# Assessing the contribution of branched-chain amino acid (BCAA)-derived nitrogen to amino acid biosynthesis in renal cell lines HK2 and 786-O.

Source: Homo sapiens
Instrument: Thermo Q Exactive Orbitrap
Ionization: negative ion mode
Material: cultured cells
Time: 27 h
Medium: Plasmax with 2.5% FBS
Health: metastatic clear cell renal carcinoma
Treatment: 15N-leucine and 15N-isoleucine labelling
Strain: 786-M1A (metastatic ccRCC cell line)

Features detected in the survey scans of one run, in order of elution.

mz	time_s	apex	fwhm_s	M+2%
183.082	459	7.6e5	5	-
111.020	459	4.6e5	8	-
90.971	459	2.8e5	9	-
130.957	459	2.5e5	5	-
197.807	459	2.5e5	5	-
195.810	459	1.7e5	5	-
96.922	459	1.6e5	11	-
146.046	459	1.5e5	10	-
273.101	459	1.4e5	6	-
132.954	459	1.3e5	5	-
199.805	459	1.3e5	4	-
119.947	459	1.2e5	50	-
285.045	459	8.2e4	19	-
82.954	459	7.4e4	9	-
216.036	459	6.9e4	6	-
115.059	459	5.7e4	29	-
124.001	459	5.3e4	15	-
352.862	459	4.8e4	28	-
348.875	459	4.8e4	25	-
121.944	459	4.8e4	24	-
80.012	460	1.9e5	47	-
220.048	461	1.4e5	20	-
93.019	461	1.0e5	76	-
160.014	461	6.4e4	14	-
203.053	463	1.3e5	23	-
116.928	464	4.1e5	25	-
78.919	464	1.2e5	29	-
95.980	465	3.1e5	43	-
76.970	465	2.4e5	13	-
262.995	466	2.7e5	25	-
259.058	466	1.2e5	22	-
117.056	466	8.6e4	157	-
94.993	466	5.4e4	10	-
174.829	466	5.4e4	13	-
261.055	466	5.3e4	22	-
121.029	468	6.4e5	6	-
138.019	468	4.9e5	20	-
84.009	468	3.6e5	5	-
134.894	469	5.7e5	15	-
243.046	470	5.1e4	24	-
